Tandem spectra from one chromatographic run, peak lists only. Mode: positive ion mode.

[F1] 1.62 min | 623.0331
125.993(4) 287.952(4) 289.944(9) 290.920(4) 291.936(5) 331.952(10) 351.959(8) 353.958(5) 373.960(5) 393.969(22)
395.965(7) 413.975(15) 415.973(16) 455.989(19) 457.978(7) 475.994(21) 477.989(37) 478.982(5) 540.006(100) 541.007(14)
558.016(33) 623.031(89)

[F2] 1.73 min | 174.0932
116.937(4) 126.931(4) 128.056(6) 130.067(8) 131.074(10) 133.051(4) 145.091(5) 146.097(11) 156.088(4) 157.090(4)
158.061(6) 159.018(4) 159.070(12) 174.090(100)

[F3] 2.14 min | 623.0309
269.941(4) 287.946(6) 289.943(7) 291.940(5) 331.954(10) 351.957(9) 353.960(5) 373.962(5) 393.971(23) 413.979(13)
415.970(14) 455.990(22) 457.985(8) 475.994(23) 477.988(41) 478.989(6) 540.007(100) 541.012(11) 558.016(31) 559.020(6)
602.026(5) 623.030(85)

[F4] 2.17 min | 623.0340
125.995(7) 289.937(6) 290.930(6) 292.926(5) 331.954(11) 333.948(4) 349.968(4) 351.959(10) 353.956(6) 373.963(4)
393.971(22) 395.966(4) 413.980(17) 415.973(12) 455.988(20) 457.977(7) 475.993(22) 477.990(42) 478.984(5) 540.006(100)
541.013(12) 558.019(34) 559.024(4) 623.032(87)

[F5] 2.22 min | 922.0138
695.120(3) 748.963(2) 922.014(100)

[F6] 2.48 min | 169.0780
115.056(22) 116.064(5) 142.065(6) 143.060(4) 169.076(100)

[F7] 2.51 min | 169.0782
115.057(15) 116.060(2) 121.084(2) 142.062(4) 147.053(2) 169.077(100)

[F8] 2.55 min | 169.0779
115.056(16) 116.060(3) 140.010(1) 140.044(1) 141.059(1) 142.062(6) 143.066(1) 167.057(1) 169.077(100)

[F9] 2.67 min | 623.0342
125.992(5) 287.946(6) 289.939(6) 291.939(5) 331.953(15) 333.949(4) 351.953(7) 373.962(6) 393.969(23) 395.957(4)
413.976(16) 415.973(15) 455.984(18) 457.977(7) 475.994(24) 477.991(36) 478.988(4) 540.007(100) 541.009(14) 558.017(35)
623.033(93)

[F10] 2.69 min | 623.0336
269.938(6) 287.947(6) 289.941(8) 291.940(7) 311.948(5) 329.963(4) 331.953(18) 333.945(5) 349.960(4) 351.959(8)
353.957(6) 373.958(6) 393.969(26) 395.968(5) 413.973(16) 415.969(19) 416.963(4) 455.986(25) 457.986(8) 475.993(30)
477.990(44) 478.991(5) 540.006(100) 541.011(14) 558.018(41) 559.019(5) 623.033(92)

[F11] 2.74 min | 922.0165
172.078(3) 226.023(2) 280.116(2) 301.072(33) 301.138(3) 302.051(2) 302.085(3) 346.104(3) 565.940(2) 707.420(3)
789.978(2) 922.012(100)

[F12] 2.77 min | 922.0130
198.090(3) 213.102(3) 277.071(3) 298.133(3) 301.069(21) 302.056(3) 303.058(4) 328.968(3) 403.076(3) 555.979(3)
677.972(3) 790.006(3) 797.587(2) 922.014(100)

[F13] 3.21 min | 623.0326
125.994(5) 204.977(4) 269.939(6) 287.951(5) 289.944(7) 290.928(6) 291.938(5) 292.925(4) 329.956(4) 331.954(15)
349.961(5) 351.958(10) 352.947(6) 353.960(5) 354.942(5) 373.963(5) 393.971(24) 395.963(5) 413.977(16) 415.971(18)
455.986(22) 457.986(7) 475.995(29) 477.990(45) 540.007(100) 541.011(11) 558.018(32) 623.032(92)

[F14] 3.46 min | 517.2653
116.071(5) 133.071(5) 148.081(7) 150.096(13) 169.131(8) 171.096(6) 175.080(6) 181.098(60) 182.090(10) 197.087(8)
197.132(29) 207.118(12) 209.097(5) 216.109(7) 217.092(6) 225.125(100) 226.127(10) 227.128(5) 241.091(7) 245.095(13)
251.084(7) 261.121(8) 271.087(5) 291.134(6) 293.145(6) 334.164(6) 428.153(5) 489.278(5)

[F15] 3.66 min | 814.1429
146.929(4) 180.073(4) 193.122(18) 201.107(4) 280.098(5) 340.148(5) 362.212(5) 415.207(4) 544.227(6) 644.010(100)
644.983(9) 645.020(14) 646.014(6) 737.295(6)

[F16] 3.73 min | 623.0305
204.976(5) 245.941(4) 248.978(5) 269.934(5) 287.949(6) 289.944(9) 290.929(5) 311.950(5) 329.958(4) 331.954(12)
351.962(11) 353.958(7) 373.972(5) 393.971(29) 395.969(6) 413.976(19) 415.973(19) 455.987(23) 457.981(8) 475.996(24)
477.988(53) 478.991(7) 540.005(99) 541.009(18) 558.017(41) 623.034(100)

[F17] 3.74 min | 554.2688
112.044(14) 113.075(13) 116.024(13) 147.982(27) 148.007(100) 183.150(21) 202.005(13) 208.098(13) 211.116(17) 217.157(14)
229.152(28) 305.118(15) 335.211(17) 340.149(19) 365.249(13) 383.258(54) 385.055(15) 459.316(15) 500.068(13) 500.176(31)
500.220(52) 518.239(45) 521.224(17) 536.254(82) 537.247(65) 538.232(13) 538.269(17) 552.221(17)

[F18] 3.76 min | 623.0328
125.991(5) 245.935(5) 287.952(6) 289.944(7) 290.929(5) 291.939(7) 311.945(4) 329.957(5) 331.951(11) 351.960(10)
353.960(6) 373.965(5) 393.971(26) 413.976(17) 415.974(16) 455.988(24) 457.982(6) 475.993(26) 477.902(5) 477.988(38)
540.005(100) 541.009(12) 558.016(37) 559.021(6) 623.033(96)

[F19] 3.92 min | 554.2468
148.007(21) 149.010(5) 193.105(5) 229.155(6) 241.043(5) 365.217(5) 381.238(5) 383.296(7) 393.249(6) 410.156(5)
411.251(8) 412.240(5) 427.247(7) 429.275(5) 430.260(6) 459.306(8) 500.215(22) 516.165(8) 516.206(7) 516.252(5)
518.222(28) 519.228(8) 520.230(5) 534.311(5) 536.233(38) 538.222(6) 552.232(49) 554.242(100)

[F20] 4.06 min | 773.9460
126.023(9) 337.254(16) 355.258(11) 356.266(5) 462.266(38) 463.270(13) 464.264(6) 478.258(4) 480.276(100) 481.274(27)
482.270(5) 498.285(17) 499.265(5) 499.291(6)

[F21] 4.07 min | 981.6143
229.163(8) 319.242(7) 333.226(8) 337.246(19) 353.236(7) 355.263(9) 410.264(11) 412.285(100) 413.273(27) 428.272(9)
430.295(100) 431.300(25) 445.286(7) 446.283(12) 448.263(8) 448.302(18) 462.265(27) 463.271(13) 466.259(9) 466.321(18)
467.319(8) 480.278(36) 481.240(7) 481.290(12) 496.255(7) 498.288(22) 500.272(8) 560.282(8)

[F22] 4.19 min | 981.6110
337.252(17) 338.257(5) 412.282(16) 413.287(4) 462.266(100) 463.269(31) 464.268(9) 480.276(38) 481.279(11) 498.286(20)
499.293(5) 516.295(6)

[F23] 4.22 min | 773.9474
337.252(16) 338.256(5) 462.266(100) 463.269(32) 464.268(9) 480.277(46) 481.280(13) 498.286(29) 499.291(8) 516.297(10)

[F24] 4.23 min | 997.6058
337.252(17) 428.279(27) 429.283(7) 446.287(19) 447.293(5) 462.266(100) 463.270(28) 464.272(11) 480.276(41) 481.278(12)
482.283(5) 498.287(24) 499.288(5) 516.296(8)

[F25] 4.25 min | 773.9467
337.252(17) 338.255(4) 462.266(100) 463.269(30) 464.268(8) 480.276(48) 481.279(15) 482.277(4) 498.286(28) 499.289(9)
516.297(11)

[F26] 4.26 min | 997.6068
126.023(5) 337.254(21) 428.277(28) 429.284(9) 446.285(15) 447.299(6) 462.266(100) 463.270(24) 464.277(12) 480.278(49)
481.284(12) 482.309(7) 498.288(22) 499.288(8) 516.301(8)

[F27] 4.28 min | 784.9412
227.138(4) 337.253(31) 338.244(7) 412.279(5) 413.263(9) 414.274(4) 462.161(5) 462.264(100) 463.270(42) 464.271(9)
480.275(57) 481.284(13) 482.257(8) 484.251(4) 498.288(22) 499.296(10) 502.268(5) 516.297(13) 517.295(6) 520.270(34)
521.270(8) 522.277(6) 538.278(92) 539.291(36) 540.286(11) 560.262(4)

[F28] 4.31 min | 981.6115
337.252(9) 338.254(5) 410.267(12) 412.285(13) 428.279(9) 430.294(7) 446.291(19) 447.287(4) 448.302(6) 462.268(48)
463.274(16) 464.299(22) 465.304(6) 480.276(100) 481.281(29) 482.276(14) 498.287(16) 499.294(8)

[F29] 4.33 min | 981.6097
337.250(6) 430.295(7) 448.303(10) 462.265(21) 463.270(7) 480.276(100) 481.279(29) 482.278(8) 498.285(12)

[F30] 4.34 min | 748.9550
337.251(12) 412.283(4) 430.294(9) 431.297(5) 448.305(11) 462.267(39) 463.270(11) 480.275(100) 481.282(34) 482.274(7)
488.293(6) 498.289(16) 499.286(5)

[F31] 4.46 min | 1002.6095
464.281(100) 465.285(33) 466.282(10) 482.291(15) 483.295(5)

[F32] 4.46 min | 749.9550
339.266(4) 464.281(100) 465.286(31) 466.284(9) 482.291(12)

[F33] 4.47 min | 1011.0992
464.281(100) 465.284(30) 466.282(10) 480.275(5) 482.292(47) 483.294(14) 498.286(5) 500.306(17) 501.305(6) 504.276(10)
522.284(93) 523.288(30) 524.286(8) 999.606(10) 1000.610(6)

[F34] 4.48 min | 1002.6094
464.282(100) 465.285(33) 466.283(10) 482.292(14) 483.295(5)

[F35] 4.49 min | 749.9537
464.281(100) 465.284(30) 466.286(9) 482.292(12)

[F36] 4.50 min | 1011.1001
462.265(4) 464.281(100) 465.286(30) 466.285(11) 480.274(5) 482.293(45) 483.294(15) 484.293(4) 486.260(4) 500.303(20)
501.307(5) 504.280(8) 522.285(99) 523.290(29) 524.287(9) 999.605(11) 1000.598(5)

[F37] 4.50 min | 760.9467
464.281(100) 465.284(31) 466.275(10) 482.291(14) 483.289(5) 486.265(24) 487.270(7) 504.276(27) 505.275(7) 522.285(62)
523.287(17) 524.288(5)

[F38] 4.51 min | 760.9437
464.281(100) 465.285(30) 466.282(9) 482.292(13) 483.300(5) 486.263(24) 487.264(7) 504.275(28) 505.278(7) 522.285(59)
523.289(19) 524.280(5)

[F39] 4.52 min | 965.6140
253.193(9) 271.205(13) 337.253(5) 339.268(5) 410.269(11) 412.282(33) 413.286(12) 428.277(13) 429.279(6) 430.293(24)
431.294(7) 446.284(5) 448.301(7) 464.281(100) 465.287(27) 466.286(11) 482.297(7)

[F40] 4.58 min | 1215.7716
412.283(18) 430.294(44) 431.294(14) 432.297(4) 448.305(37) 449.305(8) 464.284(31) 465.286(13) 466.313(100) 467.320(33)
468.314(5) 482.292(23) 483.301(7) 500.304(20) 501.305(5) 522.283(5) 965.619(27) 966.625(20) 967.623(10) 999.601(12)
1000.611(9) 1001.610(4)

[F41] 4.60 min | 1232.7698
412.280(12) 413.284(7) 430.298(38) 431.289(9) 448.301(20) 449.304(10) 464.282(89) 465.238(7) 465.283(32) 466.314(100)
467.313(32) 468.317(7) 482.181(7) 482.291(92) 483.238(6) 483.296(36) 484.288(9) 500.202(6) 500.302(51) 501.311(15)
965.563(11) 965.622(28) 966.605(15) 999.386(6) 999.605(51) 1000.602(36) 1001.603(14) 1002.592(7)

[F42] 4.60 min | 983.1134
412.281(7) 430.293(19) 431.296(7) 448.298(11) 464.281(100) 465.285(28) 466.315(21) 467.314(9) 482.291(41) 483.291(11)
484.299(4) 500.303(17) 501.311(6) 522.286(7) 965.606(5)

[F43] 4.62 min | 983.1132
430.295(8) 448.304(5) 464.281(100) 465.285(32) 466.283(11) 482.291(46) 483.296(14) 500.301(16) 501.305(5)

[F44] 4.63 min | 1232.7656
448.301(5) 464.281(100) 465.285(29) 466.286(11) 482.292(79) 483.293(23) 484.300(7) 500.303(43) 501.306(15) 965.614(9)
966.629(5) 999.607(44) 1000.611(28) 1001.607(13)

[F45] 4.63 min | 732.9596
430.294(17) 448.306(4) 464.282(100) 465.284(31) 466.282(8) 482.292(10)

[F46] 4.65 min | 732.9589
201.165(4) 339.267(4) 430.295(19) 431.296(5) 464.281(100) 465.283(30) 466.283(11) 482.290(9)

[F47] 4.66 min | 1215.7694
412.271(8) 430.201(7) 430.282(18) 448.303(23) 449.296(7) 464.282(100) 465.290(50) 466.313(38) 467.303(14) 468.321(9)
482.184(7) 482.290(92) 483.293(29) 484.289(10) 500.305(35) 501.306(15) 502.302(7) 522.243(8) 522.275(8) 607.412(10)
965.598(11) 966.641(12) 981.586(7) 999.590(31) 1000.565(9) 1000.620(25) 1001.617(11) 1021.588(6)

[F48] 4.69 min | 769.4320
126.025(4) 339.271(5) 464.281(100) 465.284(33) 466.283(10) 482.298(10) 486.267(17) 502.226(6) 504.276(20) 505.287(6)
522.285(41) 523.288(10)

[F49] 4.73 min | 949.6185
412.279(5) 430.293(6) 464.281(100) 465.286(31) 466.286(11) 482.293(10)

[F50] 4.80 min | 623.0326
247.932(5) 269.933(4) 287.948(7) 289.941(8) 290.928(6) 311.945(4) 329.956(5) 331.953(12) 351.955(11) 353.957(5)
373.964(5) 393.968(22) 395.964(7) 411.981(4) 413.977(17) 415.973(15) 416.962(5) 455.987(20) 456.990(4) 457.981(7)
475.994(23) 477.990(46) 478.991(6) 540.006(100) 541.009(13) 558.019(30) 559.022(6) 623.030(92)

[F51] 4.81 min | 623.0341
245.938(4) 247.936(5) 248.978(5) 269.938(5) 287.947(7) 289.943(6) 290.929(4) 291.937(5) 309.951(5) 329.958(4)
331.953(14) 333.944(4) 351.958(11) 352.947(6) 393.968(33) 395.966(5) 411.979(4) 413.974(14) 415.970(14) 455.989(20)
457.979(7) 475.996(25) 477.986(42) 478.982(5) 540.006(99) 541.007(12) 558.017(35) 623.033(100)

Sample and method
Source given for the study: animalia
MS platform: maXis
Preparation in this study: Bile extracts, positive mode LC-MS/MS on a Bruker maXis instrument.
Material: bile
Method: positive mode LC-MS/MS, maXis
Study: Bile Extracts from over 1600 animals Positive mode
